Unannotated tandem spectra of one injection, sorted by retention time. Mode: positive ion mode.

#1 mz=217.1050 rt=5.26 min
- 161.0685 | 1000
- 134.8912 | 943
- 170.0650 | 928
- 196.0445 | 914
- 143.0729 | 771
- 201.1240 | 771
- 202.1177 | 700
- 105.0310 | 600
- 158.0523 | 557
- 126.9840 | 443
- 97.9889 | 386
- 209.9597 | 386
- 194.0952 | 71

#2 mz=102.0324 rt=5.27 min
- 88.0226 | 1000
- 79.0176 | 494
- 97.0283 | 276
- 81.0206 | 123
- 90.0385 | 100
- 79.8793 | 64

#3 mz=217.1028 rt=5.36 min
- 195.0240 | 1000
- 171.9602 | 972
- 175.0242 | 889
- 205.0223 | 847
- 157.1585 | 833
- 130.9645 | 722
- 162.0210 | 667
- 172.0932 | 667
- 158.0821 | 555
- 97.9898 | 500
- 91.9006 | 430
- 131.0077 | 347
- 130.0152 | 319
- 99.9350 | 69

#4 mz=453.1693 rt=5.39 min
- 453.1680 | 1000
- 380.0549 | 367
- 381.9449 | 317
- 394.3101 | 276
- 433.1749 | 276
- 412.9382 | 266
- 312.9938 | 261
- 382.8624 | 256
- 432.9887 | 256
- 201.0194 | 251
- 279.1501 | 251
- 285.9912 | 251
- 348.9479 | 251
- 182.9071 | 241

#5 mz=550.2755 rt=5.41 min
- 437.1956 | 1000
- 438.1945 | 364
- 527.0096 | 252
- 236.9508 | 230
- 520.5303 | 199
- 302.2747 | 188
- 509.9971 | 188
- 391.1344 | 171
- 519.1342 | 171
- 342.9131 | 165
- 115.9622 | 162
- 222.1415 | 162
- 313.2084 | 154
- 97.1031 | 151

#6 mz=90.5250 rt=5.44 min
- 88.0231 | 1000
- 79.0158 | 493
- 77.0158 | 206
- 84.9450 | 192
- 77.9978 | 163

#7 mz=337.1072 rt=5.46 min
- 280.2404 | 1000
- 278.1741 | 753
- 278.1177 | 741
- 191.0543 | 716
- 110.0948 | 630
- 138.1361 | 568
- 243.1420 | 519
- 156.1405 | 481
- 313.0639 | 469
- 335.1375 | 469
- 136.0711 | 457
- 258.0811 | 444
- 274.8911 | 370
- 316.0011 | 296

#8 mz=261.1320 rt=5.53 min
- 261.1328 | 1000
- 223.2061 | 422
- 236.9472 | 381
- 87.0486 | 374
- 143.9942 | 361
- 176.9756 | 347
- 238.0319 | 347
- 220.0244 | 320
- 222.0433 | 313
- 178.9728 | 259
- 241.0073 | 238
- 203.0310 | 231
- 221.0460 | 231
- 259.1103 | 231

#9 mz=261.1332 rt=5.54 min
- 261.1334 | 1000
- 144.0029 | 403
- 160.9897 | 403
- 158.9955 | 333
- 176.0195 | 321
- 227.0544 | 321
- 203.1501 | 308
- 201.0416 | 302
- 201.1600 | 302
- 125.0330 | 283
- 180.0224 | 283
- 177.0815 | 277
- 243.9702 | 258
- 243.1387 | 245

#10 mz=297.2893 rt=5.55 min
- 297.2910 | 1000
- 295.1204 | 335
- 158.9278 | 262
- 146.0462 | 252
- 239.2359 | 243
- 137.1307 | 219
- 177.0656 | 219
- 219.0436 | 219
- 229.1564 | 219
- 159.0833 | 214
- 181.1927 | 209
- 125.1242 | 204
- 274.0608 | 204
- 234.9318 | 194

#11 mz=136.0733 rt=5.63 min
- 136.0730 | 1000
- 118.0394 | 158
- 133.0267 | 118
- 96.0400 | 89
- 118.9397 | 83
- 114.9706 | 48

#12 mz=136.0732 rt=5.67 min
- 136.0733 | 1000
- 124.0143 | 302
- 109.0767 | 241
- 124.0431 | 233
- 116.9594 | 190
- 124.1627 | 99

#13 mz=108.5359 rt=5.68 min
- 79.0158 | 1000
- 80.0175 | 932
- 97.9883 | 898
- 88.0213 | 881
- 96.0106 | 559

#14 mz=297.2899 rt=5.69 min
- 297.2874 | 1000
- 83.0206 | 497
- 230.8745 | 483
- 282.2834 | 429
- 257.2423 | 409
- 189.1649 | 349
- 114.0874 | 335
- 273.8923 | 329
- 238.0037 | 322
- 159.1355 | 315
- 277.0634 | 309
- 221.1105 | 302
- 188.9189 | 295
- 292.0299 | 295

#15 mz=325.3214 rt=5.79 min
- 325.3213 | 1000
- 323.3150 | 438
- 245.2262 | 379
- 243.1509 | 345
- 185.1723 | 296
- 227.2071 | 291
- 241.9990 | 276
- 97.0990 | 271
- 213.0934 | 271
- 125.1307 | 227
- 220.0686 | 227
- 204.8851 | 207
- 296.2928 | 207
- 268.2789 | 202

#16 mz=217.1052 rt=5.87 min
- 217.1091 | 1000
- 158.0801 | 391
- 199.9969 | 373
- 193.0101 | 342
- 151.9969 | 292
- 203.0394 | 255
- 153.9716 | 242
- 134.9599 | 199
- 97.9885 | 193
- 174.9605 | 149
- 136.0547 | 31

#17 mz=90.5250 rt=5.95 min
- 88.0211 | 1000
- 79.0159 | 494
- 90.5241 | 318
- 81.5204 | 196
- 88.5284 | 188
- 76.5140 | 110
- 80.6324 | 68
- 87.0022 | 48

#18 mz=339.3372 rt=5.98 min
- 339.3338 | 1000
- 109.0684 | 438
- 328.1201 | 420
- 316.9376 | 341
- 156.1750 | 330
- 318.0960 | 330
- 172.0978 | 318
- 243.0391 | 312
- 160.9693 | 295
- 337.3314 | 290
- 213.1948 | 278
- 226.9911 | 261
- 224.0770 | 256
- 226.8923 | 244

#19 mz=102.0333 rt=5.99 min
- 88.0225 | 1000
- 79.0180 | 530
- 97.0274 | 276
- 91.0254 | 233
- 100.0327 | 190
- 88.1053 | 43

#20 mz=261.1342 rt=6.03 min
- 261.1334 | 1000
- 131.8307 | 282
- 152.9747 | 250
- 180.0256 | 250
- 184.0984 | 250
- 219.9692 | 231
- 236.9756 | 222
- 118.0074 | 213
- 248.9399 | 213
- 203.0346 | 204
- 201.1155 | 181
- 200.1327 | 148
- 83.0193 | 139
- 187.1180 | 125

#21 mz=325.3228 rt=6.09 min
- 325.3202 | 1000
- 83.0845 | 249
- 211.1078 | 192
- 309.2943 | 192
- 184.1112 | 177
- 137.1031 | 154
- 97.1033 | 144
- 159.0762 | 142
- 143.1180 | 139
- 153.1591 | 134
- 282.3217 | 134
- 307.1407 | 134
- 220.9817 | 127
- 111.0442 | 117

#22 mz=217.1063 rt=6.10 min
- 217.1028 | 1000
- 152.0980 | 286
- 213.1115 | 271
- 125.0267 | 161
- 182.1069 | 150
- 158.0819 | 135
- 135.1337 | 66
- 137.0496 | 55
- 122.9214 | 18
- 191.9709 | 18

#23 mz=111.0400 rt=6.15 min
- 105.0150 | 1000
- 100.0126 | 761
- 99.0133 | 578

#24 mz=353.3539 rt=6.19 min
- 353.3569 | 1000
- 331.3031 | 585
- 310.9330 | 357
- 143.1205 | 299
- 117.0741 | 268
- 239.0307 | 268
- 173.0808 | 237
- 333.1650 | 232
- 256.1562 | 210
- 327.1070 | 201
- 175.1138 | 196
- 337.3076 | 196
- 243.0124 | 183
- 309.9522 | 183

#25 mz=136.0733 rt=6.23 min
- 136.0710 | 1000
- 113.9818 | 317
- 119.0333 | 297
- 124.0570 | 252
- 97.9908 | 228

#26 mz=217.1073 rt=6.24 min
- 217.1076 | 1000
- 167.0218 | 241
- 136.0041 | 229
- 158.1547 | 220
- 86.0574 | 208
- 131.0852 | 188
- 198.9642 | 188
- 203.0090 | 180
- 194.9908 | 171
- 203.1393 | 171
- 194.9436 | 159
- 116.0009 | 122
- 142.0947 | 20
- 167.9017 | 20

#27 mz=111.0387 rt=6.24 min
- 98.0085 | 1000
- 100.0305 | 934
- 88.0199 | 803
- 97.0288 | 790
- 99.0150 | 790
- 91.0278 | 776
- 100.0117 | 750
- 87.0044 | 658
- 106.0134 | 553
- 97.0543 | 92

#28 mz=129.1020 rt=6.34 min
- 129.1020 | 1000
- 111.9656 | 267

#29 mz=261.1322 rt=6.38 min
- 261.1343 | 1000
- 144.0187 | 389
- 82.0224 | 341
- 217.1740 | 308
- 164.9268 | 276
- 126.9796 | 238
- 177.0187 | 238
- 162.0896 | 232
- 243.1924 | 232
- 173.0809 | 222
- 240.0063 | 216
- 221.0381 | 205
- 182.9882 | 200
- 143.9996 | 173

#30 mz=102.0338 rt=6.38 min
- 88.0233 | 1000
- 79.0177 | 405
- 97.0303 | 239
- 91.0261 | 214
- 84.9599 | 169
- 102.0311 | 169

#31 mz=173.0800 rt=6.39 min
- 87.0429 | 1000
- 173.0774 | 933
- 158.0724 | 645
- 114.0891 | 578
- 158.0999 | 578
- 90.9483 | 522
- 141.8249 | 444
- 132.0021 | 422
- 159.0112 | 411
- 143.9948 | 256
- 142.0001 | 222
- 136.9776 | 56

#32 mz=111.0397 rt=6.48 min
- 88.0244 | 1000
- 109.0212 | 730
- 97.0292 | 630
- 97.0053 | 580
- 100.0305 | 410

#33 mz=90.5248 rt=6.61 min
- 79.0173 | 1000
- 90.5259 | 337
- 88.0206 | 326
- 87.8447 | 45

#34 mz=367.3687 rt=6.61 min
- 367.3657 | 1000
- 147.1153 | 296
- 157.1013 | 286
- 270.9797 | 286
- 308.3230 | 286
- 345.8689 | 265
- 365.3023 | 259
- 174.9901 | 254
- 303.1468 | 238
- 142.1587 | 233
- 327.2327 | 233
- 208.2003 | 212
- 350.3387 | 212
- 82.0241 | 206

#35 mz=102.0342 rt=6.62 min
- 97.0297 | 1000
- 88.0221 | 941
- 79.0201 | 493
- 100.0312 | 419
- 91.0241 | 243
- 99.0189 | 37

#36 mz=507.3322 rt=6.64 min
- 507.3298 | 1000
- 304.9947 | 550
- 214.9265 | 523
- 339.2162 | 514
- 302.1334 | 440
- 439.1587 | 440
- 469.3720 | 422
- 414.1396 | 404
- 298.0109 | 395
- 362.1817 | 395
- 402.1583 | 395
- 208.1228 | 339
- 353.0419 | 339
- 438.2384 | 339

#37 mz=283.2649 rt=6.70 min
- 265.2510 | 1000
- 248.2473 | 569
- 283.2675 | 546
- 97.0622 | 523
- 249.2319 | 516
- 99.0804 | 492
- 135.1168 | 492
- 95.0862 | 469
- 167.1449 | 461
- 227.2127 | 461
- 157.1245 | 454
- 97.1003 | 446
- 180.1485 | 431
- 183.2115 | 423

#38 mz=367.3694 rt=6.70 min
- 367.3697 | 1000
- 222.2250 | 345
- 109.1023 | 271
- 343.9566 | 253
- 265.1339 | 249
- 314.2198 | 245
- 320.9373 | 223
- 338.1591 | 223
- 350.3429 | 210
- 174.0972 | 201
- 224.2003 | 201
- 238.2477 | 201
- 226.1873 | 188
- 242.1496 | 188

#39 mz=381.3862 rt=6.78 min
- 381.3900 | 1000
- 172.1012 | 359
- 294.0974 | 315
- 110.0658 | 301
- 345.2406 | 286
- 341.2184 | 277
- 337.3329 | 267
- 157.8948 | 248
- 342.2091 | 243
- 285.9949 | 223
- 353.3521 | 223
- 132.9951 | 219
- 379.2613 | 219
- 99.0763 | 214

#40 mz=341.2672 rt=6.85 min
- 341.2689 | 1000
- 339.3390 | 395
- 339.3701 | 234
- 292.0316 | 218
- 224.0276 | 207
- 265.1564 | 195
- 294.2749 | 195
- 207.1174 | 192
- 212.0941 | 192
- 255.1040 | 192
- 324.3119 | 188
- 229.1662 | 169
- 283.2346 | 169
- 266.1609 | 161

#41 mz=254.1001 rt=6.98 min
- 254.1026 | 1000
- 172.0978 | 655
- 124.0504 | 510
- 209.9999 | 510
- 205.0622 | 497
- 221.1530 | 483
- 142.9515 | 421
- 134.9650 | 276
- 167.1014 | 262
- 225.2132 | 221
- 252.1717 | 214
- 153.1320 | 138
- 239.1503 | 131
- 219.2148 | 103

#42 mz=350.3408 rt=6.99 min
- 350.3447 | 1000
- 244.0546 | 464
- 334.3153 | 431
- 230.1463 | 373
- 128.1133 | 353
- 191.0711 | 353
- 291.2198 | 346
- 307.1615 | 340
- 149.1382 | 333
- 220.0751 | 333
- 293.1842 | 333
- 220.1784 | 314
- 321.3090 | 314
- 264.1179 | 307

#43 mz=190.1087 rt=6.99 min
- 131.0897 | 1000
- 87.0470 | 864
- 190.1113 | 788
- 130.0832 | 758
- 167.9724 | 727
- 139.0069 | 636
- 143.9707 | 591
- 143.1299 | 500

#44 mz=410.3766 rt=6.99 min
- 410.3745 | 1000
- 107.0867 | 428
- 364.1555 | 369
- 338.3593 | 333
- 393.3634 | 333
- 283.7431 | 327
- 96.0442 | 322
- 326.4022 | 315
- 376.3143 | 315
- 186.9220 | 310
- 290.8875 | 310
- 169.1302 | 303
- 196.2059 | 280
- 209.9768 | 268

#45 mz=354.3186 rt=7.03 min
- 331.3011 | 1000
- 354.3232 | 689
- 332.3112 | 338
- 101.0412 | 331
- 117.0774 | 273
- 129.0751 | 273
- 99.0664 | 212
- 75.0259 | 205
- 95.0182 | 198
- 315.2986 | 198
- 349.3048 | 198
- 80.9490 | 195
- 77.0072 | 191
- 121.0723 | 188

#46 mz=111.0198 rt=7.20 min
- 88.0235 | 1000
- 100.0304 | 647
- 111.0189 | 529
- 79.9929 | 250

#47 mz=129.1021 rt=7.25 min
- 129.1019 | 1000
- 128.0864 | 302
- 129.0512 | 291
- 128.9564 | 169
- 128.0661 | 134

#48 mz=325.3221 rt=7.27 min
- 325.3228 | 1000
- 292.9221 | 485
- 109.1021 | 478
- 307.1684 | 478
- 101.0732 | 463
- 323.2204 | 441
- 95.0821 | 397
- 284.3161 | 390
- 195.1407 | 360
- 263.9854 | 331
- 267.8175 | 331
- 196.0722 | 323
- 279.0506 | 323
- 199.1774 | 316

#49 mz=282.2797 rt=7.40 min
- 282.2828 | 1000
- 97.0989 | 206
- 198.1914 | 200
- 177.1167 | 194
- 137.9918 | 171
- 212.2027 | 151
- 95.0843 | 149
- 221.1772 | 149
- 205.2136 | 143
- 153.1323 | 140
- 163.1521 | 140
- 169.1332 | 140
- 128.1024 | 137
- 186.1106 | 137

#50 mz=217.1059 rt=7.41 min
- 217.1063 | 1000
- 212.1494 | 326
- 82.9434 | 295
- 179.2158 | 254
- 80.9438 | 223
- 144.1644 | 212
- 199.1273 | 202
- 153.9379 | 166
- 158.0800 | 155
- 164.2153 | 26

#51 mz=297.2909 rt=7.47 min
- 297.2934 | 1000
- 224.1379 | 466
- 162.9160 | 427
- 111.1156 | 397
- 221.1890 | 397
- 257.2465 | 382
- 222.0177 | 366
- 254.0797 | 351
- 260.1014 | 351
- 217.8633 | 336
- 251.1063 | 328
- 154.0612 | 321
- 237.9840 | 305
- 177.1511 | 298

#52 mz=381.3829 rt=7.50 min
- 381.3868 | 1000
- 339.2307 | 561
- 362.3456 | 478
- 165.1335 | 471
- 210.0605 | 439
- 338.3431 | 414
- 164.9342 | 376
- 232.0766 | 376
- 366.3138 | 376
- 161.0987 | 369
- 123.1199 | 363
- 208.1859 | 363
- 247.1737 | 344
- 260.1170 | 306

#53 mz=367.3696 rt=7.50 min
- 367.3651 | 1000
- 254.0982 | 401
- 256.2579 | 371
- 163.1517 | 347
- 282.1146 | 347
- 350.3407 | 341
- 212.0911 | 311
- 177.1295 | 293
- 205.1932 | 293
- 327.2290 | 293
- 309.3258 | 275
- 194.9769 | 258
- 321.3039 | 258
- 346.8901 | 251

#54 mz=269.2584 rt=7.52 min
- 269.2573 | 1000
- 117.0911 | 864
- 213.0387 | 648
- 172.0942 | 534
- 158.1570 | 523
- 197.1648 | 511
- 216.1141 | 500
- 186.1642 | 489
- 170.1010 | 341
- 111.1173 | 318
- 186.1154 | 295
- 229.2201 | 295
- 226.2525 | 273
- 255.9043 | 239

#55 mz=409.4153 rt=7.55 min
- 409.4147 | 1000
- 376.3166 | 465
- 393.3496 | 433
- 228.0291 | 369
- 83.0245 | 358
- 359.3598 | 358
- 391.2911 | 342
- 391.3390 | 342
- 219.1378 | 315
- 165.1688 | 310
- 210.1752 | 305
- 179.1804 | 300
- 391.1732 | 300
- 168.1848 | 294

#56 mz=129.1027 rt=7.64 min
- 129.1008 | 1000
- 84.0424 | 259
- 112.0733 | 121
- 75.9381 | 20

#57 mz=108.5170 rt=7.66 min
- 98.0124 | 1000
- 89.0057 | 242
- 96.6317 | 76

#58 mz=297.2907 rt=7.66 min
- 297.2923 | 1000
- 253.2413 | 648
- 239.2336 | 568
- 258.0977 | 552
- 195.1214 | 456
- 165.1642 | 424
- 253.1073 | 408
- 213.1232 | 376
- 263.2400 | 296
- 215.1423 | 288
- 168.0358 | 272
- 219.1237 | 272
- 95.0822 | 160
- 263.1400 | 128

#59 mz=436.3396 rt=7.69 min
- 406.3252 | 1000
- 436.3452 | 745
- 196.9056 | 316
- 407.3346 | 296
- 388.8577 | 291
- 421.4463 | 271
- 146.9201 | 245
- 434.2529 | 245
- 420.4183 | 240
- 123.1199 | 230
- 317.3214 | 230
- 296.1399 | 209
- 374.2599 | 209
- 304.8766 | 204

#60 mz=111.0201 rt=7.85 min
- 100.0215 | 1000
- 109.0182 | 765
- 98.0066 | 647
- 98.9576 | 565
- 100.0165 | 529

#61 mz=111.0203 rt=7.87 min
- 97.0088 | 1000
- 100.0130 | 857
- 88.0183 | 766
- 109.0215 | 766
- 106.0137 | 610
- 89.0022 | 598
- 91.0091 | 545
- 108.8762 | 545
- 109.0505 | 390
- 108.9115 | 260
- 108.9447 | 117

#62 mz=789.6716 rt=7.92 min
- 406.3320 | 1000
- 407.3304 | 281
- 360.3242 | 116
- 361.3299 | 106
- 789.6829 | 70
- 274.2594 | 67
- 392.7964 | 61
- 339.2384 | 57
- 466.7443 | 55
- 184.8892 | 54
- 461.2754 | 54
- 361.9172 | 53
- 165.1643 | 51
- 350.3540 | 50

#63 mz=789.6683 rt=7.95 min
- 406.3312 | 1000
- 407.3343 | 249
- 360.3262 | 184
- 361.3255 | 86
- 406.4080 | 79
- 309.1722 | 66
- 409.3471 | 65
- 378.0893 | 58
- 411.8933 | 56
- 221.1770 | 54
- 305.3074 | 52
- 323.3030 | 52
- 408.3301 | 52
- 399.7341 | 51

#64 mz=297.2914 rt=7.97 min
- 297.2933 | 1000
- 90.9767 | 370
- 281.1905 | 347
- 137.1334 | 341
- 256.9167 | 341
- 103.0780 | 324
- 239.0860 | 306
- 197.1010 | 272
- 275.2511 | 272
- 233.1592 | 237
- 239.2385 | 237
- 256.1689 | 237
- 153.1247 | 231
- 177.1640 | 225

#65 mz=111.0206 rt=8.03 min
- 97.0083 | 1000
- 100.0096 | 640
- 83.0572 | 588
- 92.0054 | 544
- 109.0200 | 544
- 103.8706 | 500
- 106.0132 | 491
- 101.0051 | 465
- 101.0951 | 254
- 93.9570 | 114

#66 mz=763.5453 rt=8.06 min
- 242.8414 | 1000
- 407.3372 | 851
- 579.6833 | 851
- 381.3037 | 836
- 418.1824 | 761
- 358.0421 | 732
- 402.7557 | 732
- 520.2079 | 717
- 380.9039 | 702
- 439.2495 | 687
- 338.3445 | 672
- 216.9306 | 657
- 288.8358 | 657
- 504.3060 | 657

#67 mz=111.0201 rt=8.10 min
- 100.0076 | 1000
- 88.0046 | 859
- 97.0117 | 747
- 109.0416 | 677
- 107.0185 | 636
- 101.0070 | 576
- 109.0208 | 555
- 100.9525 | 485
- 111.0187 | 455
- 98.9553 | 344
- 99.8573 | 303
- 100.9250 | 273
- 88.9116 | 131
- 88.0793 | 91

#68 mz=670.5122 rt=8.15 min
- 670.5139 | 1000
- 311.3082 | 389
- 207.0773 | 326
- 157.0191 | 314
- 479.8799 | 309
- 227.1480 | 292
- 644.5776 | 286
- 270.9797 | 274
- 176.0807 | 251
- 601.4694 | 251
- 668.5250 | 251
- 205.1079 | 246
- 552.2254 | 246
- 226.9487 | 234

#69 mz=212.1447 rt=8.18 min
- 212.1474 | 1000
- 169.0830 | 705
- 140.1250 | 490
- 195.1269 | 396
- 92.9558 | 356
- 120.0804 | 329
- 204.2062 | 262
- 172.1116 | 255
- 194.9631 | 235
- 112.0753 | 201
- 128.9655 | 34
- 173.2246 | 34

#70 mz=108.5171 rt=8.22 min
- 107.9650 | 1000
- 108.0539 | 773
- 108.0787 | 712
- 108.5173 | 91

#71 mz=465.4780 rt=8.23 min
- 136.0737 | 1000
- 421.3566 | 1000
- 376.1801 | 807
- 184.2138 | 750
- 133.0869 | 727
- 422.1199 | 693
- 353.8380 | 636
- 420.2023 | 625
- 129.1010 | 613
- 359.8848 | 613
- 352.1795 | 591
- 141.1649 | 580
- 465.4792 | 580
- 180.0816 | 557

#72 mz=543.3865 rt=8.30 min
- 540.4550 | 1000
- 180.0896 | 960
- 177.0740 | 941
- 541.8371 | 941
- 184.8863 | 922
- 377.2080 | 882
- 407.3621 | 863
- 539.8674 | 863
- 104.0390 | 823
- 161.0204 | 823
- 311.1573 | 823
- 242.8511 | 804
- 343.7977 | 804
- 346.8198 | 804

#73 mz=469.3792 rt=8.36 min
- 469.3823 | 1000
- 361.3610 | 336
- 439.2794 | 296
- 95.0880 | 270
- 175.0085 | 239
- 467.3726 | 239
- 343.2117 | 230
- 423.1907 | 217
- 184.8782 | 212
- 467.3066 | 212
- 162.9055 | 203
- 467.4914 | 199
- 429.2861 | 195
- 427.2864 | 190

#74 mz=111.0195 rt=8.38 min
- 106.0113 | 1000
- 88.0031 | 894
- 107.0126 | 878
- 97.0092 | 833
- 100.0085 | 803
- 109.0134 | 742
- 78.9967 | 318

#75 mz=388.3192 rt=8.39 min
- 388.3148 | 1000
- 342.3090 | 195
- 345.2294 | 182
- 369.1871 | 182
- 330.2462 | 173
- 241.1531 | 170
- 343.3117 | 151
- 261.1986 | 148
- 161.0431 | 141
- 169.0501 | 141
- 149.0217 | 138
- 223.1474 | 138
- 386.2860 | 138
- 349.2640 | 126

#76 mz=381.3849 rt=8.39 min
- 381.3842 | 1000
- 277.2866 | 563
- 338.3438 | 558
- 111.1151 | 464
- 363.3327 | 431
- 210.1469 | 381
- 100.1120 | 370
- 167.1428 | 337
- 339.3845 | 337
- 155.1195 | 326
- 193.1434 | 326
- 337.3305 | 293
- 95.0880 | 276
- 128.1089 | 276

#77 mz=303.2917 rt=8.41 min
- 162.9166 | 1000
- 113.0582 | 932
- 286.2874 | 881
- 136.1131 | 865
- 242.8603 | 831
- 121.1008 | 814
- 243.0834 | 814
- 285.2777 | 814
- 258.1646 | 779
- 257.1242 | 762
- 262.0444 | 762
- 263.0978 | 729
- 303.2920 | 729
- 118.0678 | 678

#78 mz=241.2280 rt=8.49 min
- 241.2282 | 1000
- 195.0884 | 332
- 127.0918 | 287
- 191.9327 | 277
- 198.2267 | 252
- 224.1439 | 252
- 141.0612 | 228
- 85.0938 | 218
- 127.1523 | 218
- 83.0829 | 208
- 172.0963 | 183
- 225.1511 | 168
- 136.0694 | 84
- 209.1571 | 25

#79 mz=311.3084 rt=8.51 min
- 311.3043 | 1000
- 184.8924 | 500
- 112.1241 | 492
- 242.0966 | 460
- 111.0949 | 452
- 210.1351 | 421
- 309.2220 | 413
- 187.8836 | 381
- 275.0905 | 357
- 272.1700 | 333
- 309.2954 | 333
- 180.8728 | 325
- 251.9108 | 317
- 267.2820 | 302

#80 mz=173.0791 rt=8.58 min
- 173.0801 | 1000
- 114.0896 | 289
- 145.0911 | 175
- 157.0756 | 175
- 111.1170 | 167

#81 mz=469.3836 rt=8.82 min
- 469.3830 | 1000
- 217.1970 | 195
- 284.8190 | 184
- 336.9273 | 184
- 125.9776 | 181
- 254.1423 | 159
- 97.1012 | 154
- 191.1149 | 154
- 467.3736 | 151
- 216.9246 | 148
- 242.8911 | 137
- 421.3641 | 132
- 454.0396 | 132
- 387.1106 | 129

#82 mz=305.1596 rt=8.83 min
- 305.1581 | 1000
- 80.9471 | 137
- 303.1412 | 135
- 167.0550 | 130
- 197.1761 | 119
- 252.9109 | 115
- 258.1867 | 115
- 249.1341 | 100
- 163.9067 | 93
- 280.9068 | 89
- 162.9129 | 85
- 178.1363 | 82
- 194.0783 | 82
- 249.1655 | 80

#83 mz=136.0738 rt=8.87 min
- 136.0737 | 1000
- 125.0154 | 185
- 96.0636 | 165
- 108.0537 | 162
- 109.0750 | 148
- 94.0670 | 145
- 75.0637 | 54

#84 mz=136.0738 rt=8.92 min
- 136.0777 | 1000
- 109.0751 | 316
- 117.9662 | 316
- 93.0669 | 263

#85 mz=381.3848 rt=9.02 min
- 381.3814 | 1000
- 338.3441 | 405
- 337.3253 | 243
- 379.3268 | 236
- 379.3775 | 233
- 337.3801 | 223
- 313.0432 | 213
- 163.9118 | 196
- 95.0821 | 183
- 171.1503 | 179
- 107.9670 | 176
- 125.1262 | 169
- 182.1873 | 169
- 95.0142 | 166

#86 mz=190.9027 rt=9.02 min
- 119.0116 | 1000
- 130.0889 | 968
- 108.0806 | 953
- 150.1012 | 922
- 148.9342 | 859
- 133.0546 | 812
- 134.0610 | 734
- 174.1336 | 656
- 175.1478 | 468
- 119.0528 | 453
- 152.1297 | 78

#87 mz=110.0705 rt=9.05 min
- 110.0724 | 1000
- 97.0071 | 292
- 100.0145 | 265
- 92.0493 | 205

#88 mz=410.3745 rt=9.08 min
- 410.3755 | 1000
- 376.3222 | 539
- 107.9629 | 342
- 394.3576 | 335
- 338.3391 | 308
- 408.2893 | 242
- 301.1214 | 238
- 368.3809 | 235
- 110.1054 | 231
- 124.1079 | 231
- 135.0019 | 231
- 349.2490 | 215
- 370.0636 | 212
- 205.1874 | 204

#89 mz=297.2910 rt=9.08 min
- 297.2911 | 1000
- 168.1413 | 275
- 163.0374 | 208
- 175.0873 | 192
- 176.9786 | 183
- 273.0288 | 183
- 196.9836 | 179
- 249.9130 | 175
- 90.9766 | 171
- 234.1102 | 167
- 113.1301 | 162
- 233.1924 | 150
- 252.8762 | 150
- 170.1945 | 146

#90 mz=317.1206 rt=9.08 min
- 317.1183 | 1000
- 208.9150 | 424
- 218.1797 | 404
- 315.1785 | 374
- 184.0787 | 293
- 144.0375 | 268
- 182.8938 | 263
- 210.0978 | 263
- 233.9277 | 258
- 200.0734 | 222
- 250.9198 | 212
- 295.0287 | 207
- 200.8673 | 202
- 269.8711 | 202

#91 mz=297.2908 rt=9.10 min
- 297.2912 | 1000
- 227.9545 | 286
- 176.9919 | 259
- 295.2722 | 250
- 204.0271 | 245
- 151.1382 | 241
- 184.8884 | 237
- 255.1386 | 232
- 87.0544 | 223
- 90.9766 | 219
- 185.1106 | 210
- 252.8775 | 205
- 177.1036 | 196
- 293.8245 | 196

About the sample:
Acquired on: maXis
Method: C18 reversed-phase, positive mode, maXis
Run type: blank
Project: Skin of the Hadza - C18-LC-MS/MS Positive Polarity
